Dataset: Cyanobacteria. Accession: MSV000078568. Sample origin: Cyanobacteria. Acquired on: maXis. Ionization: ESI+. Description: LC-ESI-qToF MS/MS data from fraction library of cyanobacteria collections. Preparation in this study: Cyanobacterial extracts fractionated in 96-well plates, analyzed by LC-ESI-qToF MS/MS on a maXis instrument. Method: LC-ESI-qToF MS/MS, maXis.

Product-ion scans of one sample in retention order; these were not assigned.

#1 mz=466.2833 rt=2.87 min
148.030 13
158.087 13
184.115 11
195.133 13
199.147 16
214.171 11
225.164 16
227.140 18
268.081 11
296.243 10
319.242 15
337.254 15
374.099 10
412.283 100
413.288 29
414.285 23
420.188 13
423.028 12
430.292 30
431.299 14
463.254 11
464.332 17

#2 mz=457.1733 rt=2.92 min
131.089 55
138.035 50
169.101 57
195.005 51
206.086 49
228.121 46
229.081 46
232.191 49
242.064 46
246.013 55
311.144 51
333.697 54
334.191 50
349.172 47
378.996 48
379.197 49
381.168 57
391.097 47
401.194 49
417.203 51
455.248 100
455.307 59

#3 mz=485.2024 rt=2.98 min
95.894 42
115.958 50
137.048 44
146.104 46
177.018 41
188.967 44
244.007 53
250.173 43
284.188 46
325.069 40
342.152 60
353.184 48
361.115 40
378.118 43
412.290 45
418.893 53
430.299 50
439.665 43
447.200 42
470.282 88
483.204 100
483.272 61

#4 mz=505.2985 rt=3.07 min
135.010 87
136.082 73
145.102 87
162.102 76
194.039 81
230.172 81
263.126 73
271.182 71
281.203 76
293.182 73
301.099 78
331.008 76
344.186 83
361.100 79
373.160 71
390.177 75
406.176 73
410.277 76
428.094 73
433.083 73
469.359 100
488.764 76

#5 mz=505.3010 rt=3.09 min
120.092 36
151.981 38
248.152 36
283.129 36
300.130 42
355.986 39
367.222 35
375.421 44
397.162 36
419.895 37
422.108 39
442.485 35
465.655 45
466.222 37
485.295 37
486.233 44
488.360 36
498.158 37
502.216 37
503.170 63
503.258 100
503.297 44

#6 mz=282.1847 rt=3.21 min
101.008 21
147.846 20
153.180 19
158.056 16
162.971 29
167.995 17
187.975 18
203.104 100
204.107 26
207.170 17
209.200 16
210.102 17
221.088 16
221.115 29
224.145 20
226.174 19
240.985 22
247.169 16
251.111 20
254.097 16
265.169 18
280.121 19

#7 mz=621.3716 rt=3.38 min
173.047 75
205.090 71
206.117 71
208.823 58
303.123 100
323.248 59
327.129 68
331.121 65
360.215 61
360.283 67
380.291 55
416.850 71
470.827 71
475.098 57
494.837 67
499.234 67
503.882 65
535.302 62
571.111 65
603.714 83
617.374 67
619.419 71

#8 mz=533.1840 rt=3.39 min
134.098 47
193.043 44
216.081 45
224.949 45
251.165 42
281.103 43
282.208 41
299.095 66
321.108 59
335.180 48
362.137 46
399.182 78
401.760 45
405.226 67
439.013 43
441.201 47
463.069 51
469.223 100
470.229 49
530.408 44
531.245 67
531.354 84

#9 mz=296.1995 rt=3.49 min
123.115 70
133.065 64
154.022 59
158.815 77
216.081 62
219.075 60
220.934 61
223.084 61
227.968 79
230.007 69
233.099 60
239.237 64
247.160 76
249.144 60
257.252 82
262.270 65
270.923 76
273.027 56
276.124 100
284.097 61
291.059 56
294.205 87

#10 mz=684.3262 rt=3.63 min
123.080 20
134.098 21
139.037 21
201.006 20
208.165 40
226.986 25
236.166 100
318.895 25
321.950 20
350.673 27
370.182 23
387.198 27
511.288 24
543.144 22
584.673 26
594.283 21
595.220 23
665.310 48
666.328 31
669.395 23
681.460 26
682.258 21

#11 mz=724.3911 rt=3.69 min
173.031 6
187.143 4
222.122 4
297.137 4
310.237 12
329.124 3
373.121 4
373.183 4
398.161 3
435.201 3
437.080 4
437.192 100
438.193 41
440.177 4
456.203 4
487.255 4
525.033 5
565.564 5
578.754 3
586.257 4
707.369 3
722.411 3

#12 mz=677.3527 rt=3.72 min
98.024 55
147.121 58
183.109 46
206.043 51
257.145 48
275.149 49
310.232 92
341.110 45
360.208 53
371.197 66
376.841 57
389.120 47
429.112 53
442.244 67
443.241 53
447.161 47
452.220 80
548.300 69
627.478 60
640.425 47
659.387 100
674.634 46

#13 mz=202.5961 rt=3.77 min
97.992 37
107.062 31
109.098 49
112.004 29
113.986 30
114.991 31
130.945 32
142.018 69
144.033 100
155.098 42
162.045 36
162.972 50
164.104 56
173.110 63
175.108 36
178.004 34
180.982 31
182.022 33
182.114 31
184.119 31
200.211 31
201.071 29

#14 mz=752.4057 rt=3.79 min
124.110 72
140.067 74
162.049 84
171.038 79
189.125 77
193.029 79
213.151 72
266.146 82
289.256 75
311.071 68
330.173 81
334.243 68
437.193 100
447.267 68
458.225 91
467.237 84
467.306 75
515.127 72
615.334 72
664.193 97
748.458 70
749.452 72

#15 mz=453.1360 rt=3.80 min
164.920 46
204.054 34
239.148 49
308.109 41
309.056 41
310.236 36
310.818 34
313.202 36
314.065 36
337.117 35
339.011 42
351.025 36
370.712 39
379.035 37
386.722 41
391.222 61
397.698 38
411.246 36
415.136 38
449.971 38
450.843 87
451.263 100

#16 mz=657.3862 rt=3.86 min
93.070 8
123.078 29
136.112 13
174.932 7
190.008 8
208.169 21
209.794 7
236.165 100
237.167 16
367.287 12
420.305 10
449.167 8
468.240 8
470.720 7
479.369 9
553.636 9
557.422 7
595.076 7
638.367 8
640.409 22
641.423 10
642.821 7

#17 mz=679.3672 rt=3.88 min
149.029 35
149.056 32
223.070 36
265.147 31
288.198 31
311.169 35
343.129 39
427.236 29
437.195 40
445.896 35
466.149 34
475.147 38
509.739 30
531.259 31
543.424 37
569.543 30
606.843 31
617.736 31
642.352 31
661.414 100
662.396 53
677.401 35

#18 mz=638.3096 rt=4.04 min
137.935 8
142.937 6
150.088 11
231.773 8
261.121 6
338.968 6
343.130 100
344.135 15
360.446 6
412.704 8
431.921 6
452.455 8
501.256 6
525.267 11
541.237 9
562.390 7
577.111 7
620.718 6
622.345 8
624.666 8
629.340 7
630.204 6

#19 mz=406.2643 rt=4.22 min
79.068 84
142.091 73
146.107 73
189.024 76
218.113 68
243.178 75
264.130 70
309.168 84
319.143 71
321.241 94
323.063 73
344.250 67
347.173 70
352.122 89
359.023 100
360.050 71
364.128 89
369.141 70
381.150 68
385.193 71
403.046 75
404.253 100

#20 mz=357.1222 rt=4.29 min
101.004 16
102.071 15
106.090 13
112.997 13
140.145 100
195.067 15
230.807 17
234.040 25
276.954 15
278.145 13
279.194 13
313.178 40
314.180 31
327.193 13
331.196 34
332.042 17
332.195 22
339.745 15
345.672 18
347.673 15
355.192 24
355.281 18

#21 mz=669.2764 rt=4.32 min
155.066 8
307.163 7
334.112 7
338.180 7
343.137 7
347.065 10
357.148 100
358.148 19
359.138 10
373.169 7
375.105 7
375.155 9
472.492 7
478.720 9
535.759 10
570.389 7
591.257 8
593.252 7
608.782 8
624.780 7
629.120 8
667.332 7

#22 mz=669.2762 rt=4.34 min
155.118 6
283.182 5
319.317 5
336.170 6
336.199 5
355.101 5
357.148 100
357.751 4
358.151 35
359.150 10
376.146 5
447.898 5
459.218 5
493.727 5
518.674 4
588.264 5
602.346 5
632.298 5
649.321 14
650.345 6
657.827 5
667.350 10

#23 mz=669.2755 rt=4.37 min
150.093 7
155.066 6
220.178 7
251.095 6
318.784 6
336.173 7
343.157 8
357.147 100
358.147 18
359.147 14
362.148 7
375.710 6
376.686 6
391.684 7
394.225 6
412.211 6
448.248 8
477.653 7
514.458 7
577.784 7
641.232 6
650.336 6

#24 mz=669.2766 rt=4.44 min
357.147 100
358.151 25
359.147 5
375.159 6

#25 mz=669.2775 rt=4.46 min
357.146 100
358.150 24
359.146 6
375.154 3
667.336 3

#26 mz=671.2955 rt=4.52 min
80.030 4
150.094 6
275.096 3
334.919 3
357.147 100
358.149 18
359.141 4
359.713 3
360.151 4
376.150 4
465.732 3
479.220 3
497.874 4
509.760 3
536.731 3
551.262 5
589.438 3
594.701 3
622.311 5
632.343 3
648.321 4
664.347 4

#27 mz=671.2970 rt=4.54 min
56.032 5
105.959 5
216.142 5
357.147 100
358.148 27
359.145 16
360.192 5
493.257 5
498.771 9
515.740 5
543.779 6
558.268 5
568.806 5
587.814 7
607.817 5
646.860 6
649.314 6
657.326 5
660.856 5
662.832 5
664.329 7
669.372 8

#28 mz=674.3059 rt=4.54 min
254.138 10
273.102 11
357.145 27
358.149 26
359.140 14
364.853 11
365.267 12
393.683 10
441.727 11
458.241 10
469.238 12
519.788 10
524.276 10
555.279 11
593.817 10
619.234 10
624.226 10
655.823 14
662.346 11
671.343 78
671.844 100
672.345 18

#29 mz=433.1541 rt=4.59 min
240.985 14
323.069 11
351.131 51
357.147 29
369.140 100
370.147 12
378.144 15
387.149 48
387.654 22
388.150 19
389.152 13
389.655 16
396.152 17
398.659 16
399.159 16
405.161 78
406.170 18
410.168 11
411.159 11
423.171 26
428.176 40
429.181 16

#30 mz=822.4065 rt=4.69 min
179.100 45
357.149 85
359.177 39
371.158 43
403.161 40
412.215 47
523.284 57
531.290 39
537.492 56
562.601 44
581.564 50
610.930 48
646.165 39
663.879 39
698.742 52
732.432 100
733.435 47
745.727 43
749.487 45
785.358 42
805.384 39
812.371 47

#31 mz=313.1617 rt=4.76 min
103.058 50
111.048 35
137.008 39
149.041 41
159.012 50
161.022 46
176.052 35
179.124 35
185.023 100
187.022 36
199.041 58
213.054 69
215.210 37
219.036 39
255.110 43
258.122 37
258.862 40
264.143 50
271.134 52
272.145 53
294.213 54
303.166 62

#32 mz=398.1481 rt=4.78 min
178.057 8
179.998 8
211.058 6
225.247 8
251.130 7
255.094 10
273.211 7
296.143 8
300.188 12
312.990 9
313.120 7
321.725 6
355.678 7
357.145 100
358.155 19
359.426 9
373.141 6
375.160 13
380.694 6
390.063 8
390.133 8
396.226 7

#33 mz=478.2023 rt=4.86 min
351.130 50
352.133 42
353.128 24
369.141 63
370.144 18
371.136 39
387.151 73
388.152 37
389.166 26
392.155 49
393.156 33
394.163 36
405.158 28
406.166 18
407.157 27
410.164 100
411.167 30
412.156 24
428.172 44
429.182 21
457.164 19
461.156 21

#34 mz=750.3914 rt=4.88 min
313.166 38
332.074 34
351.140 36
357.145 100
387.149 36
410.209 39
447.249 42
492.268 38
515.505 43
523.289 48
584.370 34
613.153 36
629.308 40
636.373 74
638.407 36
672.681 41
674.923 37
682.321 68
691.318 37
695.804 37
739.174 35
748.423 59

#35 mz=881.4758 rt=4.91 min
47.961 22
127.060 29
187.040 21
226.962 31
270.851 21
357.142 46
369.139 23
488.091 21
514.309 22
542.102 21
692.287 27
721.883 24
753.508 22
760.989 21
767.955 22
786.000 27
810.390 23
820.164 23
852.286 23
864.517 23
878.317 54
879.316 100

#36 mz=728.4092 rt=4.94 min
200.164 35
201.170 10
209.183 9
210.152 9
219.207 9
228.158 39
229.162 10
250.179 9
341.243 100
357.145 10
388.224 9
389.220 10
457.144 8
467.107 10
561.091 10
571.977 10
587.352 10
599.382 8
685.296 10
686.276 8
703.301 9
726.433 18

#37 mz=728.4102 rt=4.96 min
110.971 6
172.987 7
190.082 9
200.168 18
204.990 7
215.102 6
228.160 41
229.167 9
284.943 6
297.176 7
341.242 100
342.247 27
343.249 6
373.145 7
388.223 18
389.225 10
599.374 6
630.128 6
685.294 12
687.293 6
703.292 14
726.427 9

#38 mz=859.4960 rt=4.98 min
212.155 18
222.149 19
255.207 28
320.132 20
357.145 21
376.261 18
434.691 22
447.174 36
488.285 19
489.276 32
504.344 33
612.212 20
615.375 42
650.406 20
741.064 20
769.588 20
818.534 18
828.362 25
856.334 100
857.337 49
857.453 32
857.912 22

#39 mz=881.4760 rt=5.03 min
161.177 10
175.950 9
272.902 11
357.140 14
417.993 10
425.144 9
449.758 11
521.363 10
648.429 12
659.304 11
663.408 12
726.849 10
759.376 10
795.477 21
817.488 9
817.881 9
825.205 11
837.537 14
878.312 100
879.316 84
879.447 10
879.535 9

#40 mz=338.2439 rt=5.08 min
105.074 36
109.102 41
165.112 100
167.109 46
169.024 33
174.143 34
189.166 33
194.118 35
195.050 37
210.059 41
215.955 34
220.136 33
252.944 44
256.144 42
281.143 35
283.088 42
284.181 40
318.241 66
321.854 35
327.048 43
331.378 45
336.251 38

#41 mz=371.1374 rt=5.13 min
103.929 23
215.040 29
258.286 30
292.218 27
293.192 24
295.226 28
311.671 25
327.198 100
328.202 69
329.197 24
333.940 27
335.254 25
335.286 26
335.757 27
337.148 29
345.210 65
346.212 44
353.190 24
360.173 37
363.228 27
364.226 31
368.324 23

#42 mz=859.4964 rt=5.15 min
100.116 35
120.120 35
211.142 30
273.215 63
331.690 31
369.274 30
413.347 29
439.727 29
488.277 43
504.341 65
505.336 57
506.353 45
532.342 32
589.350 34
615.374 100
616.383 53
620.370 38
633.380 51
647.370 30
718.473 46
728.462 56
746.479 40

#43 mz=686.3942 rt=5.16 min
101.962 6
274.015 6
306.093 6
338.268 7
357.146 22
358.144 14
370.984 5
371.163 100
372.167 29
373.169 10
374.169 6
507.150 5
604.213 6
624.730 6
643.174 6
666.421 8
668.266 8
668.431 6
682.957 6
683.420 5
684.180 6
684.443 6

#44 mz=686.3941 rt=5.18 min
124.967 9
206.898 7
208.203 6
299.300 6
338.266 13
339.271 12
357.149 16
358.144 9
369.434 7
370.081 7
370.153 6
371.092 6
371.164 100
372.165 41
373.169 8
444.662 6
447.221 8
475.252 7
535.778 7
618.390 7
649.241 7
684.196 6

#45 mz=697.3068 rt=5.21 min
119.017 6
136.117 7
262.780 7
265.195 7
316.287 6
356.914 6
369.161 5
370.857 5
370.926 5
371.114 8
371.162 100
372.163 27
373.163 7
382.294 12
382.339 6
389.128 6
455.154 6
553.926 5
563.106 6
583.736 5
667.407 6
675.376 8

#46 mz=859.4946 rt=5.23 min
136.075 38
156.104 38
210.149 71
247.100 39
255.212 39
273.216 84
372.164 74
504.347 82
505.350 62
507.299 42
589.379 58
601.350 38
615.372 100
616.379 49
619.381 54
700.455 44
719.329 75
728.461 59
747.491 43
836.268 48
842.544 46
855.956 38

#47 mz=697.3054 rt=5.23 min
166.136 4
191.112 5
203.102 4
287.174 4
335.192 4
338.260 9
339.282 5
349.077 5
369.149 4
371.162 100
372.164 21
373.168 11
374.162 4
383.291 5
389.172 7
413.193 4
520.315 5
544.040 4
582.274 6
631.067 4
676.439 4
682.353 6

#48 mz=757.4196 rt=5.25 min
149.129 61
241.071 85
338.268 88
371.155 100
403.193 55
440.148 55
442.306 55
443.197 60
502.668 70
550.138 54
645.826 55
651.005 66
677.320 61
680.452 76
692.279 79
731.336 88
731.405 67
732.338 100
733.322 64
735.329 58
749.350 97
750.343 81

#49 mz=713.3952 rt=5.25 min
105.068 24
165.045 26
219.090 23
219.128 28
266.834 27
274.166 29
309.191 45
338.268 27
347.235 26
357.143 24
360.170 31
365.283 23
371.163 100
535.256 28
559.664 26
575.118 32
635.369 23
641.363 24
683.216 24
686.826 27
688.371 24
710.403 23

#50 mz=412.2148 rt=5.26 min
155.043 4
155.123 4
224.084 5
236.037 4
265.954 4
287.154 5
301.168 4
315.205 4
361.353 5
363.399 4
368.153 4
371.161 100
372.167 18
373.157 15
374.249 4
375.359 4
389.173 6
392.184 5
401.154 5
409.230 5

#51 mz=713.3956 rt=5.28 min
149.133 36
182.877 40
271.145 37
290.180 40
310.176 37
336.688 39
338.269 52
367.183 33
371.158 100
372.179 40
384.226 36
387.134 34
389.119 36
404.152 39
416.248 39
469.777 38
480.671 39
489.256 49
629.442 37
634.340 39
709.499 34
710.490 82

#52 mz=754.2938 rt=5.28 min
325.104 40
355.216 53
366.199 43
371.164 94
373.152 45
375.000 61
419.182 44
713.316 97
714.318 91
715.373 57
731.324 97
732.339 49
734.387 41
749.311 61
749.345 100
750.349 50
750.442 53
751.034 50
751.353 59
751.441 54
752.428 61
752.514 55

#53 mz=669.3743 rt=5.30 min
82.969 43
189.136 44
225.758 38
271.080 42
319.238 39
349.188 38
354.273 38
371.170 100
372.176 38
391.939 42
455.319 38
481.233 44
497.309 38
503.198 38
505.280 45
598.964 41
607.002 47
616.329 42
617.931 46
625.324 40
637.456 46
665.473 46

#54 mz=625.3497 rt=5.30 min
142.081 38
155.065 37
171.063 34
221.097 48
273.089 32
311.660 36
341.164 34
371.156 100
373.113 44
375.177 41
383.300 30
391.183 39
480.190 40
513.270 30
555.133 32
573.328 40
577.151 32
584.812 37
606.346 34
622.223 46
623.398 58

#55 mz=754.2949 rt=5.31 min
98.024 34
147.082 34
279.080 32
371.163 31
399.242 33
406.187 32
417.361 41
483.191 39
512.779 33
525.178 35
605.616 30
683.355 30
696.328 32
713.323 32
714.324 53
731.322 100
732.330 67
732.416 38
749.343 43
750.341 42
750.439 55
751.430 36

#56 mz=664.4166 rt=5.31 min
181.153 41
217.158 47
232.181 47
276.980 51
327.195 54
338.264 86
339.168 46
348.251 53
349.178 43
349.203 76
350.181 41
359.157 51
371.163 100
372.180 45
444.114 47
455.251 43
457.232 51
495.083 41
531.771 46
577.208 42
617.125 41
627.222 53

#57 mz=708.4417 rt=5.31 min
121.066 45
166.099 33
199.095 32
223.149 39
277.228 39
288.917 30
325.164 25
338.267 45
339.138 27
357.145 35
371.161 100
372.151 25
372.187 25
383.165 26
398.232 25
507.135 30
544.257 26
549.889 28
550.169 27
601.694 25
615.253 25
705.649 32

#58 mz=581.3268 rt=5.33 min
112.011 94
127.035 96
250.912 76
263.131 74
287.151 80
301.037 80
303.154 100
307.239 76
328.233 82
366.124 94
371.152 82
391.337 80
398.249 96
470.278 78
478.131 90
501.281 84
522.178 88
531.120 86
541.847 92
556.063 82
557.246 82
576.918 94

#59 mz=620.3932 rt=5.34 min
121.071 92
177.116 75
233.190 100
243.065 86
258.155 67
260.118 67
262.170 86
281.153 83
293.175 83
299.182 69
307.194 66
307.232 64
317.286 69
371.174 69
384.166 73
446.282 88
491.315 67
493.302 75
508.391 66
557.585 73
559.640 72
618.279 83

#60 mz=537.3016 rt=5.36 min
156.076 63
157.079 72
184.085 74
215.084 88
221.882 66
324.943 62
329.146 100
342.803 92
366.063 77
391.306 78
401.170 69
419.215 63
426.194 68
443.191 62
465.685 69
479.202 77
480.152 88
485.242 83
495.111 75
497.031 71
499.176 72
518.107 58

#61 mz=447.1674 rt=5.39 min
210.125 20
258.993 28
278.015 23
335.229 21
365.146 56
366.148 45
369.169 21
383.153 94
383.316 24
401.165 90
402.164 60
404.167 21
404.793 21
405.170 28
406.176 22
419.177 100
420.181 31
424.180 30
437.186 63
438.186 26
442.190 29
445.211 22

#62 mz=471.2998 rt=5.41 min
131.150 9
133.088 23
147.080 10
165.091 34
166.091 13
177.109 19
209.120 25
221.133 14
233.191 10
234.193 12
253.142 10
271.154 14
277.219 23
315.175 19
359.205 100
360.210 26
389.120 10
401.172 16
419.169 15
433.133 13
452.145 10
469.165 12

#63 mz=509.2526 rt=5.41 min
131.084 64
145.011 55
263.128 64
298.006 61
347.206 67
365.142 58
374.172 55
384.146 58
414.172 62
424.186 65
425.759 61
433.131 100
442.129 57
442.192 57
449.124 72
460.202 100
460.703 64
480.152 58
486.239 67
486.672 88
490.225 65
506.302 72
